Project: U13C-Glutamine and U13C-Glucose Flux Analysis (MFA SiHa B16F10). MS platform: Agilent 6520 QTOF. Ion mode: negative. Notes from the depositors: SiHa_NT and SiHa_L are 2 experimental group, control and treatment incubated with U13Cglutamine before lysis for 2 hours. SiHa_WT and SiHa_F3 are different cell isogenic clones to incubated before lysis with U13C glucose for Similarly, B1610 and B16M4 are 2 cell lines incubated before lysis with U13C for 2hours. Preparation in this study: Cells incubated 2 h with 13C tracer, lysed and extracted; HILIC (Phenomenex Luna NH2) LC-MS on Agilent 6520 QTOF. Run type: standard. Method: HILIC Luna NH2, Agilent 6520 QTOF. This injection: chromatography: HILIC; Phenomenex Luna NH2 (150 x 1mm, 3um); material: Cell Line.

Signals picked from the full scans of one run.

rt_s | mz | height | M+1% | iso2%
1089 | 186.973 | 1.3e3 | - | -
1089 | 198.954 | 9.6e2 | - | -
1089 | 477.300 | 7.0e2 | - | -
1090 | 354.857 | 1.1e3 | - | -
1090 | 233.046 | 1.1e3 | - | -
1090 | 285.047 | 9.4e2 | - | -
1090 | 193.041 | 8.3e2 | - | -
1090 | 146.027 | 7.5e2 | - | -
1091 | 134.972 | 1.3e3 | - | -
1091 | 192.024 | 8.4e2 | - | -
1092 | 473.290 | 1.4e3 | - | -
1092 | 285.099 | 1.2e3 | - | -
1092 | 448.270 | 1.2e3 | - | -
1092 | 372.971 | 9.9e2 | - | -
1092 | 254.903 | 8.3e2 | - | -
1092 | 266.150 | 7.4e2 | - | -
1093 | 304.171 | 9.0e2 | - | -
1094 | 288.910 | 1.2e3 | - | -
1094 | 806.994 | 1.0e3 | - | -
1094 | 150.937 | 9.0e2 | - | -
1094 | 260.922 | 7.6e2 | - | -
1095 | 197.904 | 9.1e2 | - | -
1095 | 339.896 | 8.1e2 | - | -
1095 | 211.082 | 8.0e2 | - | -
1096 | 418.251 | 9.2e2 | - | -
1097 | 276.882 | 9.0e2 | - | -
1097 | 465.288 | 7.8e2 | - | -
1098 | 176.973 | 1.2e3 | - | -
1098 | 347.210 | 9.6e2 | - | -
1098 | 177.039 | 9.6e2 | - | -
1099 | 257.925 | 1.6e3 | - | -
1099 | 198.958 | 7.9e2 | - | -
1099 | 476.313 | 7.8e2 | - | -
1100 | 196.986 | 1.1e3 | - | -
1100 | 519.852 | 1.1e3 | - | -
1101 | 259.921 | 1.1e3 | - | -
1101 | 656.791 | 1.1e3 | - | -
1102 | 391.246 | 7.1e2 | - | -
1103 | 499.843 | 9.9e2 | - | -
1103 | 143.107 | 9.2e2 | - | -
1103 | 122.968 | 7.3e2 | - | -
1104 | 265.003 | 1.1e3 | - | -
1104 | 451.296 | 8.6e2 | - | -
1105 | 406.250 | 1.2e3 | - | -
1106 | 577.819 | 1.3e3 | - | -
1106 | 208.074 | 1.0e3 | - | -
1106 | 233.042 | 1.0e3 | - | -
1106 | 146.029 | 7.4e2 | - | -
1107 | 459.308 | 1.6e3 | - | -
1107 | 264.008 | 1.4e3 | - | -
1107 | 150.934 | 1.3e3 | - | -
1107 | 434.292 | 1.3e3 | - | -
1107 | 178.894 | 1.1e3 | - | -
1107 | 519.330 | 9.2e2 | - | -
1107 | 560.803 | 7.5e2 | - | -
1108 | 463.281 | 1.0e3 | - | -
1108 | 493.312 | 7.8e2 | - | -
1108 | 193.056 | 7.8e2 | - | -
1109 | 261.127 | 1.2e3 | - | -
1109 | 304.166 | 1.1e3 | - | -
1110 | 380.904 | 1.1e3 | - | -
1110 | 318.150 | 8.5e2 | - | -
1111 | 390.252 | 1.6e3 | - | -
1111 | 404.233 | 1.3e3 | - | -
1111 | 177.035 | 1.0e3 | - | -
1111 | 431.836 | 8.7e2 | - | -
1111 | 312.982 | 7.4e2 | - | -
1112 | 141.015 | 1.3e3 | - | -
1112 | 255.233 | 1.2e3 | - | -
1112 | 356.994 | 1.1e3 | - | -
1112 | 283.263 | 1.0e3 | - | -
1112 | 271.102 | 9.5e2 | - | -
1112 | 1033.984 | 7.3e2 | - | -
1113 | 214.912 | 1.5e3 | - | -
1113 | 577.824 | 1.3e3 | - | -
1113 | 612.787 | 1.3e3 | - | -
1113 | 465.285 | 9.4e2 | - | -
1113 | 445.278 | 8.1e2 | - | -
1113 | 340.984 | 7.8e2 | - | -
1114 | 607.382 | 1.0e3 | - | -
1114 | 260.919 | 9.4e2 | - | -
1114 | 434.972 | 8.9e2 | - | -
1114 | 285.052 | 8.5e2 | - | -
1115 | 173.077 | 1.3e3 | - | -
1116 | 442.872 | 8.8e2 | - | -
1116 | 554.819 | 8.5e2 | - | -
1116 | 479.298 | 7.8e2 | - | -
1117 | 413.875 | 1.3e3 | - | -
1117 | 431.832 | 9.3e2 | - | -
1117 | 554.813 | 8.9e2 | - | -
1117 | 376.860 | 8.0e2 | - | -
1118 | 270.892 | 1.5e3 | - | -
1118 | 476.315 | 7.3e2 | - | -
1118 | 400.864 | 7.2e2 | - | -
1119 | 233.045 | 1.3e3 | - | -
1119 | 134.969 | 1.2e3 | - | -
1119 | 208.071 | 1.1e3 | - | -
1119 | 463.280 | 1.1e3 | - | -
1119 | 489.290 | 1.1e3 | - | -
1119 | 307.080 | 8.4e2 | - | -
